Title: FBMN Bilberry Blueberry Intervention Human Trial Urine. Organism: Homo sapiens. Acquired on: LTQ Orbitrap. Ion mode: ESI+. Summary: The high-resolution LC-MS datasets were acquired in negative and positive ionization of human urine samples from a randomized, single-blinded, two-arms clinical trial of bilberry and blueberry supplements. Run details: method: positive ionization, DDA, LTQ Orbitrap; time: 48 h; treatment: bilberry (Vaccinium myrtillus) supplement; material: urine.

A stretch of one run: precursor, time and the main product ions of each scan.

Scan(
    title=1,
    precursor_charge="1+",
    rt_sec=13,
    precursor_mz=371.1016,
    ms2=[(94.9825,6.71),(128.9239,7.92),(128.9381,8.84),(128.9480,7.76),(128.9668,9.07),(128.9769,10.41),(128.9984,7.41),(129.0208,15.12),(129.0625,8.96),(129.0882,8.40),(129.1158,6.40),(173.1089,7.07),(192.7843,8.02),(192.8371,14.34),(192.9160,8.68),(262.8337,11.90),(288.9956,6.82),(318.3425,8.11),(318.6583,7.79),(341.1456,39.11),(343.2928,11.64),(353.2810,12.51),(355.0693,100.00)]
)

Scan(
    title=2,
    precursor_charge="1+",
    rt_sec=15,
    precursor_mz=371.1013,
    ms2=[(94.9949,6.59),(128.9376,6.93),(128.9510,7.24),(128.9612,5.95),(128.9777,10.32),(128.9927,6.07),(129.0053,9.70),(129.0375,9.95),(129.0796,9.36),(129.1215,5.05),(143.0799,5.61),(173.1258,7.95),(185.2059,5.50),(192.8440,10.72),(192.8988,6.08),(192.9201,9.47),(192.9999,5.69),(251.1966,5.99),(262.8514,9.77),(287.8228,6.00),(318.3853,7.02),(341.1435,31.67),(343.3165,9.83),(348.9179,8.82),(353.3149,13.13),(355.0695,100.00)]
)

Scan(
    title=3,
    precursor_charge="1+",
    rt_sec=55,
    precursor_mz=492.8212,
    ms2=[(128.9576,4.83),(128.9889,7.04),(128.9995,6.71),(129.0277,7.15),(129.0611,9.29),(129.0782,6.75),(129.0877,7.14),(129.0988,4.98),(129.1026,4.97),(129.1391,6.69),(173.1128,6.79),(192.7774,6.22),(192.7959,9.03),(192.8428,10.06),(192.8740,5.47),(192.9216,9.67),(192.9995,7.87),(240.2222,5.34),(262.8364,10.58),(318.6674,6.02),(341.1035,29.88),(341.2103,6.83),(343.2973,10.32),(348.9413,6.01),(353.2871,10.22),(408.7846,5.81),(409.7334,6.08),(423.9764,5.77),(424.7591,31.62),(424.8348,100.00),(424.8959,16.81),(446.7650,7.84),(446.8263,12.63),(467.2616,20.32),(474.9385,8.93),(480.8654,7.34)]
)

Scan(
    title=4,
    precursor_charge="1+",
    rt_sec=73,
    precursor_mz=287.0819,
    ms2=[(129.0367,7.98),(129.0465,5.83),(129.0804,5.45),(129.0918,5.07),(129.0997,5.89),(129.1200,4.03),(129.1341,4.85),(177.0674,100.00),(192.8350,7.82),(192.8506,5.27),(192.8895,4.48),(192.9168,5.92),(192.9402,5.45),(192.9950,4.13),(193.0182,6.22),(193.0732,5.08),(262.8363,8.64)]
)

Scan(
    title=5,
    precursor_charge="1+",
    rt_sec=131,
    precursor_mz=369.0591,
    ms2=[(94.9949,7.57),(128.9909,7.85),(129.0065,8.06),(129.0299,7.33),(129.0496,7.83),(129.0588,7.39),(129.0683,5.46),(129.0909,10.55),(129.1341,5.98),(173.1272,6.18),(192.7687,12.38),(192.7888,9.27),(192.8463,10.43),(192.9050,6.10),(192.9245,9.88),(192.9426,7.48),(193.0023,5.52),(262.8484,9.45),(280.2375,4.37),(318.6816,5.26),(318.8114,4.68),(340.9860,7.40),(341.1026,32.59),(343.3088,10.58),(353.3221,7.43),(355.0698,100.00)]
)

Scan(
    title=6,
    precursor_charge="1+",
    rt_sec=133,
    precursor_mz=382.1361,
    ms2=[(120.0999,14.01),(129.0099,8.88),(129.0197,16.49),(129.0402,12.99),(129.0497,11.19),(129.0630,10.85),(129.0830,13.65),(129.1011,6.07),(129.1286,12.07),(129.1742,11.26),(136.0616,100.00),(142.9275,6.71),(151.8742,6.23),(172.9438,9.48),(192.7820,7.34),(192.8084,13.31),(192.8251,13.99),(192.8432,13.82),(192.8646,9.35),(192.8873,10.13),(192.9134,18.21),(192.9920,8.81),(193.0483,8.83),(227.1228,6.53),(256.9219,6.27),(262.8491,15.23),(270.2237,19.38),(318.6964,13.71),(318.9349,8.18),(341.0856,50.68),(343.3124,17.11),(348.9370,10.02),(352.9450,15.77)]
)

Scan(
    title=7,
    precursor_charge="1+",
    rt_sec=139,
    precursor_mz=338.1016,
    ms2=[(94.9863,4.76),(129.0267,8.84),(129.0559,14.11),(129.0680,8.93),(129.0791,4.78),(129.1012,7.64),(129.1370,8.48),(147.0652,12.43),(164.0707,100.00),(190.8492,4.77),(190.8812,4.84),(190.9109,8.55),(190.9866,44.04),(191.0678,6.55),(192.7754,8.02),(192.8127,10.14),(192.8363,5.29),(192.8552,8.45),(192.8957,8.28),(192.9306,8.91),(192.9798,6.72),(193.0047,5.53),(193.0548,5.48),(262.8503,5.68),(318.7069,4.52)]
)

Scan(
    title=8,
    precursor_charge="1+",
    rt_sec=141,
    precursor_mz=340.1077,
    ms2=[(94.9853,8.66),(129.0403,7.79),(129.0553,26.90),(129.0761,8.95),(129.0828,10.10),(129.0928,7.39),(129.0992,7.55),(129.1192,7.80),(129.1332,10.35),(129.1444,7.69),(129.1622,15.83),(139.0280,7.68),(147.0660,12.67),(164.0706,100.00),(190.8927,8.03),(190.9224,13.44),(190.9428,12.89),(190.9898,62.21),(191.0601,11.98),(191.0776,8.37),(191.1165,7.45),(192.7764,10.11),(192.8103,12.27),(192.8893,15.76),(192.9026,9.89),(192.9305,8.83),(192.9723,7.48),(192.9973,10.71),(193.0717,10.22),(262.8487,12.54),(318.8200,8.39)]
)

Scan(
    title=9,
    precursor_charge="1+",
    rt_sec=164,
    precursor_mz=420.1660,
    ms2=[(128.9974,4.56),(129.0267,3.59),(129.0396,5.81),(129.0480,5.07),(129.1009,3.49),(129.1076,3.28),(129.1252,6.75),(129.1394,4.35),(129.1477,3.64),(129.1636,3.31),(129.1722,3.79),(143.0694,3.89),(173.1149,3.27),(192.7867,6.19),(192.8091,3.78),(192.8300,5.63),(192.8795,5.44),(192.8970,7.03),(192.9195,4.16),(192.9369,3.63),(192.9790,6.61),(193.0597,4.68),(193.1738,3.26),(215.1096,3.58),(224.9295,2.97),(238.8378,3.35),(244.1335,100.00),(262.8274,7.46),(270.3392,3.30),(283.6847,15.94),(341.0621,24.00),(343.2839,7.14),(348.9364,5.20),(353.2936,7.15),(362.2830,3.06),(409.7393,4.88)]
)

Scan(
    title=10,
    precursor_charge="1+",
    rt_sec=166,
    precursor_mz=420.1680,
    ms2=[(128.9494,7.05),(128.9875,7.80),(128.9996,6.11),(129.0165,9.67),(129.0211,7.82),(129.0575,7.48),(129.0705,6.61),(129.0835,6.75),(129.1011,7.92),(129.1171,8.98),(129.1637,7.67),(143.0859,5.51),(157.0353,5.32),(168.2156,6.29),(173.1418,5.38),(192.7986,16.21),(192.8340,10.96),(192.8791,7.69),(192.9023,11.92),(192.9586,5.89),(192.9812,8.97),(193.0546,6.82),(244.1332,100.00),(262.8375,11.74),(283.8762,6.20),(303.3307,5.63),(318.6674,10.63),(321.8245,6.32),(340.9326,5.98),(340.9852,8.81),(341.0409,44.65),(341.0944,5.63),(343.2935,11.18),(348.9561,6.03),(353.3524,10.31),(409.7888,6.04)]
)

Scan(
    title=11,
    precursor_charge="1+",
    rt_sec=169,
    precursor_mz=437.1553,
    ms2=[(129.0092,3.54),(129.0179,3.70),(129.0284,3.92),(129.0438,3.14),(129.0594,2.62),(129.0760,4.15),(129.1067,3.61),(129.1295,3.10),(154.1410,2.28),(166.9817,2.47),(173.1080,3.63),(192.7805,6.17),(192.8022,3.35),(192.8167,2.60),(192.8704,6.32),(192.9042,2.68),(192.9177,3.70),(192.9520,5.20),(192.9839,2.52),(193.0658,3.05),(204.2339,2.25),(261.1235,100.00),(262.8262,5.22),(279.0674,2.20),(280.3239,2.33),(283.6847,10.58),(318.7147,2.50),(318.8402,3.33),(341.0606,17.92),(341.1053,3.33),(341.1614,3.15),(343.2822,4.88),(348.9345,2.70),(353.2819,7.37),(409.7176,4.18),(434.0685,2.21)]
)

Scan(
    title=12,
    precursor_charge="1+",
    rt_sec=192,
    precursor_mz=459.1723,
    ms2=[(129.0675,6.15),(129.0982,7.84),(129.1112,6.82),(129.1337,6.28),(129.1657,5.73),(168.2089,4.89),(173.1309,4.17),(192.8381,9.08),(192.8522,10.72),(192.8762,8.34),(192.8997,7.78),(192.9530,5.07),(192.9657,5.10),(192.9974,5.58),(193.0315,7.52),(193.0706,5.77),(193.1071,4.46),(194.0270,14.55),(197.0926,35.60),(262.8276,7.51),(283.0750,19.06),(287.6878,3.91),(298.1385,7.53),(318.7614,6.00),(318.9138,4.07),(318.9788,3.89),(319.1372,4.42),(326.1349,100.00),(340.9505,5.57),(341.0033,24.30),(341.0551,8.91),(343.2197,3.83),(343.2890,11.42),(353.3302,6.52),(409.7783,7.54),(441.1637,19.64)]
)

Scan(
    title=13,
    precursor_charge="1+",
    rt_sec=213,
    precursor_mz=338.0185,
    ms2=[(94.9824,6.02),(94.9841,5.96),(129.0809,6.56),(129.0910,10.85),(129.1104,6.74),(129.1583,7.01),(129.1743,7.52),(143.0637,6.37),(168.2158,5.45),(192.7994,6.06),(192.8201,12.76),(192.9006,8.14),(192.9292,14.64),(192.9608,5.08),(192.9765,9.45),(192.9919,5.34),(193.1078,7.86),(193.1823,6.09),(208.9165,5.50),(262.8373,14.14),(278.8988,5.00),(282.3402,5.33),(287.8506,5.13),(296.9916,100.00),(315.0030,21.40),(318.8801,7.08),(319.0055,5.33)]
)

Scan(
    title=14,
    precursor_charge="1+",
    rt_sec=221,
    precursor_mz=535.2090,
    ms2=[(191.0895,6.31),(192.0957,25.59),(193.1020,11.54),(210.1286,100.00)]
)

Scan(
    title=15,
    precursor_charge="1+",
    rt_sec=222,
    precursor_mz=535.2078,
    ms2=[(163.0766,6.63),(170.8820,5.34),(173.9354,5.39),(178.2261,5.35),(192.0958,31.13),(192.7974,6.18),(192.8480,7.77),(192.8717,24.87),(192.9084,10.83),(192.9478,16.78),(192.9808,9.26),(193.0057,9.86),(193.0353,11.27),(193.0603,6.98),(193.0794,9.85),(193.1002,9.15),(193.1366,9.75),(193.1576,6.88),(210.1286,100.00),(262.8343,14.22),(283.8756,6.86),(318.9541,9.27),(339.9233,6.37),(341.0691,48.80),(341.1360,5.47),(341.1736,8.01),(343.2946,12.93),(353.2725,13.82),(366.0676,7.98),(467.2593,28.03),(468.3519,6.21),(474.9308,11.33),(480.8440,11.33),(482.8470,5.44),(515.7909,7.78)]
)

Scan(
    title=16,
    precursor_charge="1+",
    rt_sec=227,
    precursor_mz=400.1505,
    ms2=[(129.0672,4.24),(129.0777,4.30),(129.0867,4.93),(129.1017,5.23),(129.1279,3.80),(129.1506,5.87),(129.1645,4.81),(146.0602,4.16),(168.2158,3.26),(170.9766,4.33),(176.9872,3.32),(188.0704,43.07),(192.8099,7.54),(192.8254,6.68),(192.8426,4.17),(192.8554,3.27),(192.8869,5.59),(192.9027,4.81),(192.9194,6.65),(192.9490,6.09),(192.9635,4.58),(193.0036,5.87),(193.0247,5.98),(193.0860,3.95),(193.1001,6.69),(205.0971,100.00),(224.0924,4.51),(262.8392,6.05),(318.7026,4.16),(318.8662,4.95),(340.9679,3.88),(341.1030,19.18),(341.1442,5.19),(343.3002,9.36),(348.9331,6.38),(353.3191,6.67)]
)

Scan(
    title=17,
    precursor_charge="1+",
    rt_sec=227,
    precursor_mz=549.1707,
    ms2=[(168.2134,6.20),(188.0706,76.42),(192.8168,7.50),(192.8332,13.22),(192.8716,9.02),(192.9026,11.40),(192.9532,8.74),(192.9929,12.16),(193.0265,9.31),(193.0733,8.70),(193.1049,5.99),(193.1512,5.76),(205.0974,100.00),(213.9019,5.17),(262.8337,12.07),(289.1319,4.15),(316.2967,4.75),(318.8527,7.21),(318.9719,6.99),(319.0632,6.46),(340.9759,5.98),(341.0271,5.15),(341.0802,37.52),(343.2895,9.44),(348.9468,10.09),(364.1901,4.79),(369.0507,5.16),(390.8423,4.57),(467.2543,23.57),(474.9507,8.64),(481.2728,20.73)]
)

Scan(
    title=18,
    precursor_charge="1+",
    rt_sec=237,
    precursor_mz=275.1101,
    ms2=[(94.9913,4.36),(118.0862,10.35),(129.0615,4.31),(129.0759,5.47),(129.0874,6.77),(129.1020,4.66),(129.1308,4.46),(129.1436,4.53),(173.1220,4.56),(192.7839,6.14),(192.8168,6.02),(192.8444,6.46),(192.8949,7.48),(192.9182,5.41),(192.9563,6.95),(192.9820,5.35),(193.0023,4.15),(217.1049,100.00),(257.1138,9.20),(262.8375,7.18)]
)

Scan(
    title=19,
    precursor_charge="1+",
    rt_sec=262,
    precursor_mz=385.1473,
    ms2=[(95.1076,2.09),(120.9286,2.03),(129.1069,2.16),(129.1499,3.94),(129.1594,5.70),(143.0575,3.20),(157.9680,2.02),(173.0990,2.74),(180.8261,2.48),(192.8948,3.94),(192.9214,3.23),(192.9363,6.99),(192.9704,4.79),(192.9978,4.19),(193.0222,5.10),(193.0402,3.23),(193.0853,6.68),(193.1257,3.49),(193.1635,4.14),(193.2063,3.47),(193.2434,2.98),(200.0880,2.30),(209.1149,100.00),(255.9842,2.08),(262.8287,5.23),(318.9971,3.17),(319.0671,2.67),(319.2029,2.96),(340.9673,2.60),(341.0753,15.92),(343.2869,4.61),(353.2633,5.22),(356.1387,2.21)]
)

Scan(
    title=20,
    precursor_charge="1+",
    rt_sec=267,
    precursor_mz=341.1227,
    ms2=[(94.9855,6.49),(129.0918,7.13),(129.1070,11.58),(129.1198,7.83),(129.1283,7.62),(129.1314,7.02),(129.1472,11.47),(129.1694,9.70),(165.0545,100.00),(170.9700,7.10),(173.1124,6.61),(192.8654,10.10),(192.8813,10.96),(192.9151,12.22),(192.9584,9.80),(193.0140,14.58),(193.0911,10.86),(205.0969,10.05),(241.1209,11.41),(261.1210,7.65),(262.8296,14.20),(283.6854,32.13),(318.8012,8.07),(318.9516,6.67),(323.1048,7.89),(323.1787,7.80)]
)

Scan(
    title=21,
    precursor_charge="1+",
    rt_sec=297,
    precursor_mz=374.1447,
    ms2=[(94.9925,5.99),(129.1309,4.21),(129.1467,6.03),(139.0236,4.03),(143.0759,4.15),(145.0645,3.91),(163.0753,64.45),(173.1223,5.72),(177.0549,15.89),(181.0867,4.23),(192.9112,6.69),(192.9282,7.48),(192.9585,7.00),(192.9805,4.21),(193.0060,5.48),(193.0742,11.30),(193.1823,5.03),(193.1983,5.76),(194.0654,5.19),(195.0652,100.00),(198.1096,4.91),(262.8388,9.46),(274.0263,3.87),(279.8706,4.44),(319.3498,3.95),(321.0975,9.31),(339.1081,49.83),(341.1392,29.42),(341.2488,4.78),(343.3007,10.72),(353.3089,8.58)]
)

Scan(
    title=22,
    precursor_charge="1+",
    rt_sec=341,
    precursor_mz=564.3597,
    ms2=[(173.1006,6.09),(185.2277,3.05),(192.9122,6.09),(192.9318,6.00),(192.9732,7.46),(192.9884,6.32),(193.0331,9.22),(193.0526,4.81),(193.0683,4.33),(193.0893,8.09),(193.1663,7.55),(193.2448,6.94),(254.2696,3.04),(262.8378,6.42),(281.3324,3.57),(319.0850,5.30),(319.2089,5.79),(341.1229,23.62),(341.2304,4.28),(343.2992,7.20),(353.2623,6.78),(358.3423,3.28),(403.3041,3.17),(409.7036,5.61),(445.1050,3.26),(467.2646,15.66),(474.9303,5.87),(480.8369,5.60),(547.3322,100.00)]
)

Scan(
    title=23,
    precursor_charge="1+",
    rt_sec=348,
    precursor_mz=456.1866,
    ms2=[(193.0835,2.66),(193.1676,2.02),(195.0760,15.95),(262.8170,2.11),(263.0926,5.28),(341.1026,7.01),(343.2698,2.05),(353.1610,12.90),(353.2833,2.81),(381.1555,100.00),(409.7247,2.10)]
)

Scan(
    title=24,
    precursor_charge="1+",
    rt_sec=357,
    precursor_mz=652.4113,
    ms2=[(173.0994,3.07),(184.8793,2.33),(190.1590,3.05),(193.0192,4.26),(193.0665,7.94),(193.0989,4.21),(193.1414,4.52),(193.1667,3.84),(193.2201,7.10),(221.9142,2.43),(262.7599,2.08),(262.8332,7.17),(319.1223,3.97),(319.2762,4.81),(341.0036,3.44),(341.1155,17.88),(341.2162,3.22),(343.2933,5.61),(348.9265,3.16),(353.2633,7.02),(368.0055,2.47),(369.4354,2.62),(409.7002,5.54),(467.2600,12.10),(474.9240,6.02),(503.3213,3.00),(530.6409,2.79),(547.3342,3.19),(569.1312,2.96),(572.2252,12.54),(625.7731,5.38),(635.3852,100.00)]
)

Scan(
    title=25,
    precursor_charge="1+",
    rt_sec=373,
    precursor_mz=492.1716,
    ms2=[(138.0340,4.19),(143.0570,3.84),(173.0997,5.10),(193.0280,3.82),(193.0479,7.27),(193.0862,3.50),(193.1229,10.36),(193.1418,6.25),(193.1599,5.53),(193.1667,5.88),(193.1823,3.67),(193.2004,7.10),(193.2144,5.12),(193.2397,4.88),(262.8274,8.74),(263.0924,5.64),(281.1024,100.00),(283.6851,16.80),(298.1254,7.51),(299.1123,46.58),(315.1356,6.60),(316.1374,16.25),(319.0587,5.17),(319.2243,6.48),(319.3849,5.38),(341.1418,26.20),(343.2049,3.54),(343.2842,6.94),(348.9346,7.60),(353.2603,8.63),(383.8919,3.93),(409.6960,6.05),(467.2469,15.70),(474.1692,4.69),(474.9410,6.95),(480.8301,5.28)]
)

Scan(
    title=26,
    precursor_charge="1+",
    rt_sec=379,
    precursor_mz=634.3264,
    ms2=[(162.8540,4.05),(193.0237,3.91),(193.0515,6.62),(193.0724,6.60),(193.0989,6.35),(193.1269,4.71),(193.1553,7.50),(193.2113,7.81),(249.9160,4.27),(262.8230,9.14),(304.3053,3.89),(319.1242,4.10),(319.2310,5.16),(319.2867,6.20),(340.9779,6.34),(341.0483,7.37),(341.0873,26.34),(341.1953,5.31),(343.2756,9.24),(348.9265,4.55),(353.2947,4.88),(467.2390,17.55),(474.9152,6.43),(484.2484,3.58),(513.3074,100.00),(572.2346,6.06),(572.3045,8.22),(572.4500,4.58),(572.5961,6.79),(572.6786,7.65),(572.7479,5.86),(605.4862,3.64),(625.7301,4.64),(625.8018,4.08),(625.9633,5.40),(631.0358,3.65)]
)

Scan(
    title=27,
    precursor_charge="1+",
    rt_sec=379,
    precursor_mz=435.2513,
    ms2=[(160.9010,7.14),(168.2161,9.19),(193.0386,19.89),(193.0680,10.24),(193.0842,5.35),(193.1160,7.97),(193.1274,6.12),(193.1456,9.94),(193.1727,13.79),(193.1991,23.18),(202.2424,6.98),(223.8293,5.81),(244.9355,7.65),(255.1597,33.86),(259.1446,100.00),(262.8363,15.00),(281.0815,6.56),(319.0784,7.75),(319.2345,14.07),(319.2942,8.51),(322.9174,17.54),(341.0133,8.84),(341.1107,58.59),(341.2136,9.20),(343.2972,13.46),(348.9236,12.20),(353.2580,13.39),(427.3380,7.88)]
)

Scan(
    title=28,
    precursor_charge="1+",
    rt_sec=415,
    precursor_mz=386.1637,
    ms2=[(96.0099,6.15),(129.1691,9.81),(143.0641,9.45),(157.1064,5.46),(165.0911,53.76),(166.0076,5.30),(173.1086,7.67),(192.9931,12.49),(193.0143,16.70),(193.0477,8.73),(193.0719,18.41),(193.1230,9.84),(193.1694,15.77),(193.2025,11.71),(193.2475,9.86),(203.1654,4.92),(209.1577,6.22),(234.0796,67.68),(243.1355,10.31),(254.0952,6.40),(261.1490,100.00),(262.8622,15.89),(277.2684,5.83),(300.1437,6.26),(319.0268,7.90),(319.1519,6.08),(319.1852,10.39),(319.2586,11.29),(319.3543,10.38),(340.9881,8.31),(341.0945,51.07),(341.2027,6.67),(343.3295,17.46),(348.9091,8.98),(353.2831,15.88)]
)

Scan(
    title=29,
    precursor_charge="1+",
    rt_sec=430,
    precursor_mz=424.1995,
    ms2=[(143.0675,9.22),(157.0169,6.19),(170.9728,6.81),(191.8142,6.12),(192.9994,8.13),(193.0242,9.78),(193.0387,13.16),(193.0828,8.44),(193.1069,17.31),(193.1275,8.86),(193.1500,6.47),(193.1779,7.76),(193.1962,19.32),(193.2137,6.23),(201.0951,5.76),(231.1414,100.00),(248.1678,85.35),(255.9214,5.32),(262.8505,15.38),(283.6852,30.30),(319.0487,7.90),(319.2028,7.45),(319.2506,6.94),(319.3882,7.54),(320.7125,6.37),(340.9540,7.62),(341.0013,15.30),(341.1030,21.98),(341.1372,32.81),(341.2337,9.34),(343.3141,15.67),(348.9197,10.05),(353.2901,14.36),(358.1296,5.45),(381.2724,11.61),(409.7304,13.17)]
)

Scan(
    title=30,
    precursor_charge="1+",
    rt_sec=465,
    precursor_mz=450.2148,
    ms2=[(125.8458,2.25),(129.1547,3.56),(129.1658,4.20),(143.1740,2.99),(169.1064,2.18),(191.9610,3.99),(192.9259,3.54),(192.9440,5.79),(192.9772,3.41),(192.9961,2.16),(193.0233,3.53),(193.0400,2.75),(193.0578,6.15),(193.0965,3.82),(193.1422,3.05),(193.1615,4.93),(193.2381,3.49),(211.1137,3.98),(229.1257,13.35),(239.1471,9.74),(257.1574,100.00),(262.8530,4.50),(274.1837,43.70),(319.0887,4.44),(319.1439,2.45),(341.0049,3.21),(341.0535,2.15),(341.1174,14.48),(341.1679,5.08),(341.2200,2.66),(343.3167,5.08),(348.9250,2.96),(353.2952,2.26),(415.1770,7.94),(433.1892,32.91)]
)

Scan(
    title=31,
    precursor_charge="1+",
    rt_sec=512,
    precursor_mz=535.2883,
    ms2=[(139.0252,3.72),(168.2200,3.29),(192.9756,4.25),(193.0104,5.07),(193.0284,4.09),(193.0531,6.61),(193.0765,7.93),(193.1034,8.49),(193.1228,6.46),(193.1594,7.48),(193.1801,7.73),(193.2310,5.78),(250.2660,3.44),(262.8462,8.10),(283.6852,15.20),(319.1457,4.21),(319.1990,4.05),(341.1293,27.69),(343.3067,8.15),(359.2562,100.00),(454.8834,3.37),(467.2768,17.90),(474.1264,3.62),(474.9355,7.79),(480.9316,3.40)]
)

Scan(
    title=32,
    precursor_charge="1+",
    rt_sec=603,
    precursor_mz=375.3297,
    ms2=[(109.1010,2.50),(120.0990,2.93),(123.1170,2.62),(129.1156,2.12),(129.1579,3.57),(137.1325,2.44),(147.1204,2.40),(192.9204,2.58),(192.9382,2.12),(192.9558,3.03),(193.0007,3.28),(193.0270,2.28),(193.0682,2.62),(193.0912,2.44),(193.1445,2.79),(193.1931,2.67),(211.2058,22.16),(262.8406,3.52),(270.2257,3.26),(313.2374,100.00),(318.8933,2.37),(341.1551,10.81),(343.3012,3.49),(352.9439,3.74)]
)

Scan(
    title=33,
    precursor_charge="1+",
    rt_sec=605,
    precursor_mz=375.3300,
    ms2=[(123.1171,2.84),(129.1429,2.60),(129.1627,3.17),(143.0240,3.14),(170.9785,2.17),(173.0582,3.99),(192.9238,3.70),(192.9386,2.02),(192.9626,3.71),(193.0212,2.65),(193.0414,4.80),(193.0601,3.41),(193.0800,3.06),(193.1122,3.64),(193.1288,2.45),(193.1458,3.02),(193.1921,3.51),(211.2057,27.20),(262.8409,3.49),(313.2373,100.00),(318.8933,2.44),(319.0605,2.98),(319.1189,2.60),(341.1082,2.80),(341.1576,13.23),(343.3032,4.11),(348.9327,2.47),(353.1844,4.16)]
)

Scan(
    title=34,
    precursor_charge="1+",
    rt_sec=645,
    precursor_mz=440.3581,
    ms2=[(120.0968,12.87),(129.1597,8.33),(142.9264,7.89),(172.9394,9.47),(192.9552,5.89),(192.9774,13.24),(192.9958,12.18),(193.0288,15.32),(193.0578,11.67),(193.0879,11.97),(193.1051,14.20),(193.1502,15.97),(193.2313,13.16),(194.1940,5.47),(251.0034,6.22),(262.8555,14.92),(270.2169,21.24),(278.8814,6.12),(319.0133,8.32),(319.1181,6.12),(319.1836,10.19),(319.3206,6.70),(341.1282,9.79),(341.1866,53.61),(343.3221,15.22),(348.9272,9.55),(352.9365,14.59),(386.0835,5.45),(409.3241,11.28),(423.3319,100.00)]
)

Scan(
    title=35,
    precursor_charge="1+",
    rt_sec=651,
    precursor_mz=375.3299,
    ms2=[(94.8951,11.25),(120.1016,14.58),(172.9456,9.44),(192.9550,6.35),(192.9760,11.29),(192.9920,9.64),(193.0193,10.81),(193.0457,7.24),(193.0737,6.52),(193.0971,12.16),(193.1119,7.89),(193.1346,12.26),(193.1844,11.73),(193.2041,9.08),(211.2053,20.78),(262.8480,11.10),(270.2270,14.04),(283.2925,6.32),(313.2370,100.00),(319.1663,6.35),(341.0472,10.91),(341.1525,30.10),(341.1951,25.66),(343.2774,7.26),(343.3087,10.83),(352.9515,13.23)]
)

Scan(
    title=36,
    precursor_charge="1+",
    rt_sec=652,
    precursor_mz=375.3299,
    ms2=[(120.1103,8.85),(143.0222,7.64),(168.2177,6.71),(193.0092,7.55),(193.0253,13.07),(193.0428,12.85),(193.0619,7.22),(193.0764,13.27),(193.1161,13.56),(193.1759,13.27),(193.2036,8.51),(193.2238,8.10),(211.2062,25.39),(262.8397,18.08),(270.2509,9.89),(279.1657,7.46),(313.2378,100.00),(319.1401,6.66),(319.2331,8.74),(319.3093,8.29),(341.0686,6.93),(341.1306,6.82),(341.1792,47.68),(341.2301,10.28),(343.3022,16.11),(348.9351,9.55),(352.9554,6.88)]
)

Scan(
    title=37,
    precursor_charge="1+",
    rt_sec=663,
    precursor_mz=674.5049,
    ms2=[(192.9797,4.90),(193.0015,8.76),(193.0260,13.05),(193.0552,9.26),(193.1100,8.15),(193.1290,7.11),(193.1536,7.13),(193.1778,8.54),(193.1942,6.19),(214.9237,4.07),(248.0544,4.28),(252.1027,4.58),(262.8307,7.98),(270.2522,8.89),(292.1299,5.57),(319.2152,9.88),(319.3405,7.07),(341.1788,37.38),(341.2453,5.33),(341.2857,6.09),(342.7421,4.47),(343.2895,11.70),(343.9176,5.58),(352.9814,6.95),(409.3668,4.85),(467.2509,20.91),(467.4104,4.36),(474.9265,10.06),(480.4346,6.46),(503.3036,11.08),(571.7618,21.56),(591.6807,4.14),(625.6447,9.35),(625.9694,4.37),(657.4804,100.00),(672.8432,24.28)]
)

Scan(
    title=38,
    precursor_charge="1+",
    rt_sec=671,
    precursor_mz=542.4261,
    ms2=[(142.9184,6.19),(168.2143,6.08),(172.9315,7.35),(192.9874,5.91),(193.0033,11.69),(193.0431,8.54),(193.0753,10.61),(193.1226,7.55),(193.1358,3.75),(193.1665,7.34),(193.1979,5.10),(193.2158,4.57),(193.2446,6.49),(213.9704,3.15),(261.8599,3.80),(262.8313,8.39),(270.2030,10.17),(283.3062,4.50),(319.1565,5.21),(341.1422,6.93),(341.1930,30.76),(343.2885,9.08),(348.9049,5.81),(352.9162,8.20),(383.8537,4.88),(409.3003,7.30),(467.2527,18.98),(474.9007,8.23),(480.3605,5.56),(525.3995,100.00)]
)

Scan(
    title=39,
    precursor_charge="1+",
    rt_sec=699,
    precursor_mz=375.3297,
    ms2=[(129.1719,8.83),(143.0204,13.18),(173.0543,7.70),(193.0042,14.49),(193.0259,17.35),(193.0580,12.59),(193.0789,19.64),(193.1065,10.68),(193.1389,11.98),(193.1738,15.05),(193.2012,8.85),(193.2178,11.89),(193.2495,11.66),(211.2051,20.48),(262.8311,13.85),(279.8342,8.00),(313.2373,100.00),(319.0339,9.31),(319.1503,7.84),(319.2796,9.19),(331.2167,7.57),(341.0851,10.63),(341.1869,35.40),(341.2483,12.13),(341.3023,9.41),(343.2907,17.21),(343.3842,7.58),(348.9923,10.96)]
)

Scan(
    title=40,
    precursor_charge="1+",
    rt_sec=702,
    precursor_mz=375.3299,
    ms2=[(129.1630,7.20),(143.0404,11.82),(191.7816,7.30),(193.0059,16.05),(193.0526,17.05),(193.0797,13.89),(193.1132,11.89),(193.1319,19.17),(193.1636,13.89),(193.1800,14.18),(193.2058,10.99),(211.2054,22.61),(262.8424,14.98),(298.7469,7.01),(307.6722,9.20),(313.2376,100.00),(319.1812,9.11),(319.2619,10.69),(319.3524,8.83),(341.1906,57.67),(343.2989,18.16)]
)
